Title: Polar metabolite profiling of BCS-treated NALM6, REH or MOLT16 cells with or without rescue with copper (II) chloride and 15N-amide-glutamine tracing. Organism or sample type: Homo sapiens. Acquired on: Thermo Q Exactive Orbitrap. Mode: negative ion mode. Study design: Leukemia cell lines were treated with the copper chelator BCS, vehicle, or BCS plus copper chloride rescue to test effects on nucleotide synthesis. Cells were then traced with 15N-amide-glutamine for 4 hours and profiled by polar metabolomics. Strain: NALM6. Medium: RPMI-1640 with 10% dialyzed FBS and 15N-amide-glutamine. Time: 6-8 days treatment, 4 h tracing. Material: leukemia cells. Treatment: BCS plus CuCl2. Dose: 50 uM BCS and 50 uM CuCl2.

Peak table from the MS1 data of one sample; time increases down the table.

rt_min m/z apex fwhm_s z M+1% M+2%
9.81 206.031 4.3e5 29 - - -
9.81 175.039 3.3e5 12 - - -
9.81 116.985 2.5e5 28 - - -
9.81 191.012 2.1e5 12 - - -
9.81 491.130 1.9e5 9 - - -
9.81 262.077 1.8e5 13 - - -
9.81 237.125 1.5e5 7 - - -
9.81 171.031 1.5e5 9 - - -
9.84 323.062 2.1e6 28 - - -
9.84 137.042 1.6e6 13 - - -
9.84 686.122 7.0e5 12 1 29 14
9.84 300.049 4.9e5 13 - - -
9.84 118.053 4.2e5 12 - - -
9.84 88.041 4.1e5 15 - - -
9.84 396.971 3.8e5 16 - - -
9.84 862.154 2.4e5 7 - - -
9.84 330.045 2.3e5 10 - - -
9.84 394.063 2.1e5 13 - - -
9.84 100.989 1.6e5 7 - - -
9.86 155.994 1.4e6 18 - - -
9.86 242.177 2.9e5 48 - - -
9.86 197.979 2.6e5 7 - - -
9.86 321.066 2.6e5 16 - - -
9.86 558.065 2.1e5 10 - - -
9.86 198.987 1.7e5 19 - - -
9.88 339.960 5.6e5 18 - - -
9.89 89.025 1.9e6 9 - - -
9.89 507.063 7.5e5 13 - - -
9.89 525.038 5.8e5 13 1 22 13
9.89 144.032 4.3e5 25 - - -
9.89 508.054 3.3e5 12 - - -
9.89 197.058 2.2e5 15 - - -
9.89 133.029 2.1e5 12 - - -
9.89 301.046 2.0e5 11 - - -
9.91 307.065 2.5e6 13 1 8 5
9.91 320.063 1.6e6 21 - - -
9.91 251.024 1.3e6 12 - - -
9.91 335.063 5.8e5 16 - - -
9.91 114.021 5.0e5 22 - - -
9.91 102.020 3.2e5 23 - - -
9.91 362.054 2.0e5 11 - - -
9.91 409.008 1.9e5 18 - - -
9.91 252.526 1.8e5 7 - - -
9.93 347.039 6.2e5 11 - - -
9.93 259.057 4.7e5 13 1 5 -
9.93 432.081 4.3e5 16 - - -
9.93 197.980 2.9e5 12 - - -
9.93 359.062 2.4e5 20 - - -
9.93 334.126 2.2e5 9 - - -
9.93 380.064 1.5e5 10 - - -
9.93 247.094 1.5e5 13 - - -
9.96 436.082 1.3e6 14 1 25 -
9.96 76.012 3.3e5 12 - - -
9.96 110.026 2.9e5 31 - - -
9.96 98.025 2.7e5 36 - - -
9.96 251.526 2.4e5 6 - - -
9.96 135.058 2.1e5 23 - - -
9.96 717.064 2.0e5 10 - - -
9.96 226.084 2.0e5 11 - - -
9.96 108.005 1.8e5 15 - - -
9.96 154.052 1.7e5 19 - - -
9.96 122.026 1.5e5 19 - - -
9.96 156.003 1.5e5 15 - - -
9.98 291.084 9.6e5 12 1 13 -
9.98 319.031 7.8e5 15 - - -
9.98 72.993 6.4e5 12 - - -
9.98 363.035 6.0e5 14 1 18 -
9.98 213.003 5.1e5 13 - - -
9.98 364.070 4.2e5 12 1 22 -
9.98 413.067 3.3e5 20 - - -
9.98 675.069 2.7e5 10 - - -
9.98 406.044 1.6e5 25 - - -
9.98 234.026 1.6e5 10 - - -
9.98 200.987 1.5e5 16 - - -
10.01 89.025 2.9e6 19 1 4 -
10.01 99.009 2.5e6 9 - - -
10.01 431.077 2.4e6 19 - - -
10.01 475.067 2.3e6 16 1 21 13
10.01 126.021 4.2e5 23 - - -
10.01 189.053 2.5e5 29 - - -
10.01 141.021 2.0e5 23 - - -
10.01 151.053 1.6e5 9 - - -
10.03 275.041 1.1e6 19 - - -
10.03 165.021 3.6e5 44 - - -
10.03 289.021 3.4e5 13 - - -
10.03 191.011 3.1e5 9 - - -
10.03 199.026 3.1e5 18 - - -
10.03 232.047 2.9e5 7 - - -
10.03 249.062 2.9e5 17 - - -
10.03 248.078 2.3e5 6 - - -
10.03 129.057 1.7e5 15 - - -
10.06 274.057 6.2e5 20 - - -
10.06 119.000 2.2e5 15 - - -
10.06 171.140 1.9e5 22 - - -
10.06 365.084 1.5e5 15 - - -
10.08 85.030 3.2e6 7 - - -
10.08 83.014 1.5e6 9 - - -
10.08 71.014 1.1e6 7 - - -
10.08 339.049 5.6e5 10 - - -
10.08 229.036 1.8e5 16 - - -
10.08 458.041 1.6e5 18 - - -
10.08 227.203 1.5e5 6 - - -
10.10 382.080 4.7e5 13 - - -
10.10 267.073 3.5e5 15 - - -
10.10 219.176 3.4e5 12 - - -
10.10 263.041 3.3e5 24 - - -
10.10 529.085 1.6e5 24 - - -
10.10 511.076 1.5e5 7 - - -
10.13 426.023 2.0e6 16 - - -
10.13 314.042 8.4e5 11 - - -
10.13 128.001 7.3e5 47 - - -
10.13 324.026 3.0e5 10 - - -
10.13 457.057 1.8e5 20 1 16 -
10.13 555.064 1.6e5 19 - - -
10.13 482.038 1.6e5 12 - - -
10.15 428.017 2.0e6 16 - - -
10.15 294.994 1.8e5 55 - - -
10.15 339.058 6.0e5 20 - - -
10.15 191.011 5.8e5 10 - - -
10.15 129.016 4.0e5 7 - - -
10.15 365.053 4.0e5 22 - - -
10.15 217.036 3.0e5 13 - - -
10.15 129.059 2.9e5 10 - - -
10.15 78.959 1.7e5 7 - - -
10.18 302.534 1.3e6 12 - - -
10.18 147.037 5.9e5 12 - - -
10.18 147.024 4.8e5 9 - - -
10.18 381.543 3.9e5 11 - - -
10.18 408.059 3.0e5 22 - - -
10.18 429.020 2.4e5 14 1 16 -
10.18 110.993 2.1e5 35 - - -
10.18 348.050 2.0e5 16 - - -
10.20 303.531 8.8e5 14 2 28 -
10.20 218.031 1.4e6 45 - - -
10.20 481.040 4.0e5 12 2 29 -
10.20 614.139 3.2e5 5 - - -
10.20 216.020 3.0e5 10 - - -
10.20 444.017 2.6e5 18 - - -
10.20 100.989 2.3e5 10 - - -
10.20 276.045 1.6e5 20 - - -
10.23 303.032 1.7e6 15 1 14 -
10.23 73.030 7.6e5 10 - - -
10.23 426.007 3.9e5 16 - - -
10.23 167.046 2.9e5 20 - - -
10.23 118.024 2.5e5 10 - - -
10.23 362.022 2.3e5 10 - - -
10.23 613.140 1.7e5 13 - - -
10.23 673.070 1.5e5 6 - - -
10.23 629.055 1.5e5 7 - - -
10.23 295.067 1.5e5 4 - - -
10.25 71.014 3.1e6 10 - - -
10.25 191.030 1.4e6 19 - - -
10.25 191.011 1.2e6 7 - - -
10.25 168.992 4.9e5 13 - - -
10.25 86.001 3.6e5 19 - - -
10.25 89.013 3.6e5 15 - - -
10.25 258.039 3.3e5 9 - - -
10.25 427.024 3.3e5 20 - - -
10.25 615.135 2.9e5 14 1 42 -
10.25 396.971 2.6e5 25 - - -
10.25 383.073 1.7e5 9 - - -
10.25 199.992 1.7e5 9 - - -
10.25 319.048 1.7e5 6 - - -
10.25 262.057 1.5e5 4 - - -
10.27 361.018 1.8e6 12 - - -
10.27 379.029 1.1e6 12 1 14 14
10.27 409.021 1.5e5 17 - - -
10.27 190.951 7.9e5 10 - - -
10.27 279.940 7.3e5 15 - - -
10.27 278.947 5.8e5 16 - - -
10.27 155.000 5.6e5 37 - - -
10.27 88.988 5.3e5 10 - - -
10.27 112.990 4.5e5 13 - - -
10.27 602.135 2.8e5 15 1 49 -
10.27 401.085 2.5e5 12 - - -
10.27 186.954 2.4e5 19 - - -
10.27 317.050 2.3e5 17 - - -
10.27 342.076 1.5e5 18 - - -
10.29 253.051 5.4e5 12 - - -
10.29 584.124 4.4e5 22 1 33 -
10.29 566.114 3.0e5 28 - - -
10.29 512.090 1.9e5 19 - - -
10.30 617.031 1.0e6 15 - - -
10.30 343.029 7.7e5 20 - - -
10.30 281.028 6.4e5 20 - - -
10.30 502.981 5.8e5 18 - - -
10.30 439.014 3.2e5 13 - - -
10.30 465.089 2.0e5 29 - - -
10.30 636.044 2.0e5 13 - - -
10.30 93.035 1.8e5 36 - - -
10.30 279.947 1.7e5 6 - - -
10.30 406.993 1.7e5 6 - - -
10.30 655.060 1.7e5 13 - - -
10.32 89.025 3.1e6 16 - - -
10.32 143.000 9.7e5 25 - - -
10.32 208.047 8.3e5 20 - - -
10.32 217.017 7.9e5 28 - - -
10.32 586.993 3.4e5 16 - - -
10.32 251.018 3.1e5 16 - - -
10.32 299.039 2.9e5 19 - - -
